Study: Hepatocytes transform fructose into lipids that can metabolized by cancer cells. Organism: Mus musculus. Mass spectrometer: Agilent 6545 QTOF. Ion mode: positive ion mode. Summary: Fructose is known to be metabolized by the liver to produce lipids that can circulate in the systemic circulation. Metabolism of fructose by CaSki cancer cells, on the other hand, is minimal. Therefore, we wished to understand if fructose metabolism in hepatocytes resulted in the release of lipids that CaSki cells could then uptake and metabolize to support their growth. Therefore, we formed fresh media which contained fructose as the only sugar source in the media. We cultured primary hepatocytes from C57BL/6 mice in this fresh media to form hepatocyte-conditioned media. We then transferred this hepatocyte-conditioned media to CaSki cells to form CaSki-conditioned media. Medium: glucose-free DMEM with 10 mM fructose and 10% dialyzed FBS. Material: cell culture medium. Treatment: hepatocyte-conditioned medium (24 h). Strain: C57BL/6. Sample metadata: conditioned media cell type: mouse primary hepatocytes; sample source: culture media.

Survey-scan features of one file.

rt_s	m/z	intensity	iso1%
65	748.8	1.2e3	-
74	243.2	1.7e3	-
75	441.3	8.5e2	-
75	485.4	6.1e3	29
75	384.8	2.5e3	13
75	768.5	5.8e2	-
76	385.3	1.1e3	-
76	1171.3	1.7e3	38
77	990.4	3.7e3	46
77	1149.3	3.2e3	40
77	973.3	3.2e3	42
77	346.1	6.2e2	-
77	995.3	1.5e3	38
77	521.3	8.8e2	-
78	192.1	1.8e3	-
78	184.1	1.4e3	-
78	258.1	2.2e4	10
78	169.1	1.1e3	-
79	202.2	2.2e4	-
79	192.2	4.7e3	17
79	159.1	3.3e3	15
79	182.1	1.5e3	-
79	198.1	7.8e2	-
79	175.1	7.8e2	-
79	196.1	6.9e2	-
79	316.2	4.2e3	-
79	176.1	3.1e3	-
79	165.1	2.7e3	-
79	180.1	1.6e3	-
79	315.1	1.2e3	-
79	179.1	8.1e2	-
79	199.1	7.1e2	-
79	164.1	6.3e2	-
79	150.1	5.8e2	-
80	302.2	2.4e3	20
80	185.1	1.6e3	-
80	344.2	1.3e3	-
80	169.1	1.2e3	-
80	188.1	1.2e3	-
80	151.1	1.2e3	-
80	167.1	1.2e3	-
80	165.1	1.1e3	-
80	152.1	1.1e3	-
80	150.1	9.3e2	-
80	171.1	8.8e2	-
80	197.2	7.9e2	-
80	182.1	7.3e2	-
80	181.1	6.9e2	-
80	181.1	6.5e2	-
80	208.1	6.3e2	-
80	265.0	6.2e2	-
80	157.1	5.9e2	-
80	155.1	5.8e2	-
80	203.1	1.2e4	3
80	166.1	7.7e3	14
80	192.2	5.7e3	14
80	175.1	3.3e3	-
80	203.2	2.6e3	16
80	174.1	2.1e3	-
80	154.1	1.5e3	-
80	169.1	1.4e3	-
80	349.2	1.4e3	-
80	166.1	1.3e3	-
80	164.1	8.9e2	-
80	156.1	7.3e2	-
80	172.1	6.9e2	-
80	163.1	6.1e2	-
80	188.1	5.8e2	-
81	191.1	2.9e3	-
81	176.1	1.9e3	-
81	327.2	1.6e3	-
81	162.1	1.1e3	-
81	155.2	1.0e3	-
81	160.1	1.0e3	-
81	196.1	9.7e2	-
81	153.1	9.0e2	-
81	155.1	8.8e2	-
81	363.2	8.8e2	-
81	204.1	8.2e2	-
81	608.4	7.2e2	51
81	174.1	6.8e2	-
81	158.1	6.5e2	-
81	151.1	5.8e2	-
81	183.1	5.7e2	-
81	197.1	5.7e2	-
81	275.1	2.4e3	12
81	180.1	2.3e3	-
81	153.1	1.8e3	-
81	167.1	1.7e3	-
81	319.1	1.4e3	-
81	564.4	1.1e3	-
81	183.1	9.1e2	-
81	181.2	8.5e2	-
81	150.1	8.1e2	-
81	212.1	6.6e2	-
82	280.1	8.1e3	10
82	231.1	3.0e3	11
82	154.1	1.9e3	-
82	217.1	1.7e3	-
82	371.2	1.3e3	-
82	197.1	1.0e3	-
82	219.1	8.9e2	-
82	205.1	8.0e2	-
82	203.1	6.8e3	-
82	191.0	1.8e3	-
82	253.1	1.6e3	-
82	214.1	1.5e3	-
82	297.1	1.3e3	-
82	195.2	8.0e2	-
82	150.1	7.2e2	-
83	520.3	2.0e3	-
83	226.0	1.3e3	-
83	525.3	1.2e3	29
83	569.3	7.7e2	-
83	477.3	7.1e2	-
83	425.2	5.9e2	-
83	305.2	7.0e3	-
83	164.0	1.8e3	-
83	300.2	6.4e2	-
83	150.1	6.1e2	-
83	423.2	6.0e2	-
84	162.1	4.3e3	-
84	432.3	3.2e3	25
84	227.0	2.3e3	-
84	481.3	2.0e3	28
84	200.0	9.3e2	-
84	383.1	8.3e2	-
84	185.2	5.6e2	-
84	176.1	1.5e4	6
84	393.2	5.1e3	21
84	210.1	4.2e3	12
84	437.2	3.1e3	23
84	476.3	2.7e3	-
84	183.1	1.1e3	-
84	194.1	1.1e3	-
84	235.2	9.6e2	-
84	219.1	8.4e2	-
84	220.1	8.3e2	-
84	298.0	7.6e2	-
84	318.2	6.2e2	-
84	249.1	5.7e2	-
85	349.2	9.1e3	16
85	312.0	2.1e3	-
85	371.2	1.8e3	39
85	274.1	1.5e3	-
85	335.2	1.1e3	-
85	397.1	1.1e3	-
85	230.1	1.0e3	-
85	385.3	8.0e2	-
85	271.0	7.3e2	-
85	305.2	1.3e4	12
85	344.2	4.9e3	15
85	388.3	4.7e3	20
85	432.3	3.2e3	25
85	384.8	1.6e3	-
85	291.1	1.1e3	-
85	216.1	1.0e3	-
85	379.2	8.0e2	-
85	415.3	7.8e2	-
85	356.1	6.7e2	-
85	453.2	5.8e2	-
86	261.1	1.4e4	11
86	316.2	1.1e4	17
86	327.2	4.3e3	21
86	300.2	1.8e3	-
86	217.1	1.3e4	7
86	283.2	6.4e3	15
86	239.1	4.1e3	16
86	173.1	1.9e3	-
86	171.1	1.6e3	-
86	245.1	1.5e3	-
86	365.2	1.2e3	-
86	321.1	1.1e3	-
86	177.1	9.7e2	-
86	409.2	7.4e2	-
86	247.1	6.3e2	-
87	152.1	2.6e4	8
87	170.1	1.6e4	3
87	195.1	1.5e3	-
87	190.1	1.5e3	-
87	277.1	1.1e3	-
87	289.1	6.1e2	-
87	181.0	5.9e2	-
88	264.9	1.0e3	-
88	297.2	6.0e2	-
88	358.2	5.9e2	-
90	242.9	9.6e2	-
90	462.8	5.8e2	-
91	599.4	9.4e3	28
91	294.2	5.8e2	-
92	882.6	1.5e3	49
92	513.4	8.4e2	-
92	441.8	3.5e3	22
92	165.1	1.8e3	-
92	351.6	6.0e2	-
93	156.1	3.0e3	13
93	526.9	2.4e3	-
93	442.3	1.8e3	-
93	351.2	9.5e2	-
93	526.4	4.0e3	26
93	405.1	1.9e3	23
93	215.1	1.1e3	-
93	440.9	9.5e2	-
93	192.2	5.6e2	-
94	389.1	1.5e3	-
95	454.2	8.5e2	-
95	309.1	7.5e2	-
95	370.1	7.1e2	-
95	238.1	6.1e2	-
95	430.2	2.8e3	25
95	217.1	2.4e3	-
95	220.0	1.2e3	-
95	203.1	1.0e3	-
95	468.3	6.4e2	-
96	335.1	1.0e4	20
96	160.0	6.8e3	8
96	208.1	1.3e3	-
96	367.1	8.3e4	15
96	349.1	6.0e2	-
96	251.1	5.6e2	-
97	159.1	6.1e2	-
97	234.1	5.9e2	-
98	273.2	1.1e3	-
99	296.2	6.6e2	-
99	257.1	7.2e2	-
100	792.8	6.6e2	-
100	192.1	3.2e3	-
100	278.2	7.7e2	-
101	220.1	9.5e2	-
101	181.2	5.9e2	-
101	309.2	2.3e3	-
102	331.2	1.9e3	-
103	334.3	7.8e2	-
103	266.2	1.2e3	-
104	226.2	2.5e3	21
105	198.2	6.3e2	-
105	184.2	1.2e3	-
106	225.1	6.3e2	-
106	451.2	7.7e2	-
107	384.3	2.6e3	23
107	367.3	1.7e3	-
107	278.2	1.4e3	-
107	171.1	1.2e3	-
108	583.4	1.6e3	32
108	583.9	1.2e3	-
111	250.2	1.1e3	-
112	228.2	1.1e3	-
112	200.2	8.0e2	-
113	713.4	7.0e2	38
113	442.3	2.8e3	25
113	460.3	2.2e3	-
114	265.0	6.6e2	-
114	373.2	6.0e2	-
114	351.2	5.7e2	-
114	411.2	9.1e2	-
115	425.1	1.6e4	26
115	265.1	1.4e3	-
116	431.2	2.5e4	22
116	409.2	2.4e4	23
116	460.3	4.7e3	31
116	795.3	3.2e3	44
116	811.3	1.6e3	47
116	203.1	7.5e2	-
116	246.2	7.1e2	-
116	445.2	5.9e2	-
116	267.1	7.9e4	12
116	281.1	1.2e4	16
117	387.2	7.7e5	23
117	488.3	1.4e4	29
117	369.2	8.7e3	25
117	404.2	1.2e5	19
117	474.3	1.0e5	22
117	790.4	1.3e4	43
117	249.1	3.2e3	-
117	503.3	1.6e3	33
117	505.3	6.6e2	-
117	518.3	6.3e2	-
118	263.1	1.7e3	-
118	269.1	1.5e3	-
118	446.2	1.4e3	36
118	477.3	6.4e2	-
118	159.1	6.5e2	-
119	433.2	9.3e2	-
120	446.3	1.4e3	-
120	456.3	7.5e2	-
121	500.4	2.3e3	30
121	426.3	1.2e3	-
125	924.8	1.0e3	-
126	274.3	1.4e3	-
129	744.5	5.7e2	-
130	244.3	1.5e3	-
130	245.3	6.1e2	-
132	172.2	3.6e3	-
132	558.4	1.4e3	38
132	484.3	9.5e2	-
132	1276.7	6.5e2	-
132	656.4	5.6e2	-
133	415.2	6.9e2	-
134	748.8	1.5e3	-
134	343.3	8.0e2	-
136	177.0	9.2e3	-
136	159.0	3.7e3	-
136	498.8	5.7e2	-
137	272.3	1.1e3	-
140	226.3	3.4e3	19
140	267.1	1.5e3	-
142	704.9	5.8e2	-
142	320.3	3.2e3	23
142	542.4	6.2e2	-
143	616.5	1.0e3	43
143	379.2	7.1e2	-
144	387.2	4.1e3	21
144	237.1	2.5e3	-
144	313.2	8.3e2	-
144	431.2	6.1e2	-
144	474.3	2.7e3	-
144	488.3	2.3e3	25
144	456.3	8.8e2	-
146	475.3	7.5e2	-
146	369.2	5.9e2	-
148	297.2	5.8e2	-
150	1100.8	8.3e2	-
150	487.4	6.8e2	-
151	304.3	8.0e2	-
151	902.8	6.9e2	-
153	251.2	6.2e2	-
157	231.2	1.0e3	-
160	288.3	2.3e3	19
162	456.3	1.3e3	-
163	219.2	3.5e3	-
163	369.2	1.7e3	-
164	470.3	1.3e3	-
166	220.2	7.1e2	-
166	280.2	4.6e3	19
166	327.1	1.7e3	-
169	295.2	5.9e2	-
169	592.3	6.1e2	-
172	449.1	6.6e2	-
174	1078.8	5.8e2	-
176	352.9	3.3e3	-
178	726.8	1.3e3	-
178	603.4	6.0e2	-
178	587.4	6.0e2	-
179	199.0	4.7e3	-
179	550.9	1.9e3	-
179	487.4	7.7e2	-
179	581.4	6.5e2	-
180	501.4	1.4e3	-
180	515.4	7.4e2	-
181	543.3	5.6e2	-
183	245.2	8.5e2	-
184	334.2	7.5e2	-
184	264.2	1.2e3	-
185	640.4	5.6e2	-
186	537.4	5.7e2	-
188	331.2	6.4e2	-
197	804.5	6.6e2	-
198	286.3	1.5e3	24
201	284.3	6.7e2	-
201	1122.7	7.6e2	-
202	1298.7	6.8e2	-
203	374.9	2.0e3	-
205	572.9	2.0e3	-
209	704.5	6.6e2	52
212	660.5	8.4e2	35
213	501.4	8.9e2	-
214	314.3	3.0e3	30
214	528.9	9.5e2	-
216	568.3	1.0e3	-
216	296.3	7.1e2	-
218	268.3	1.9e3	27
218	616.5	1.2e3	-
218	286.3	1.1e3	-
219	284.3	6.3e2	-
221	515.4	1.3e3	-
221	572.4	1.5e3	40
224	528.4	2.1e3	33
229	484.4	3.2e3	27
230	544.3	1.2e3	37
230	655.3	6.7e2	-
234	946.8	9.2e2	-
235	440.4	3.0e3	25
237	520.3	1.4e3	-
238	379.3	1.0e3	-
238	748.8	1.3e3	-
239	396.3	2.7e3	23
242	371.2	1.1e3	30
244	352.3	1.2e3	-
245	335.3	1.3e3	-
248	291.3	9.4e2	-
254	792.8	6.3e2	-
255	232.2	6.7e2	-
260	369.1	1.1e3	-
260	529.4	6.2e2	-
261	748.8	1.2e3	-
263	394.3	7.4e2	-
264	330.3	7.5e2	-
265	354.3	6.4e2	-
266	372.3	1.3e3	-
266	496.3	1.2e3	-
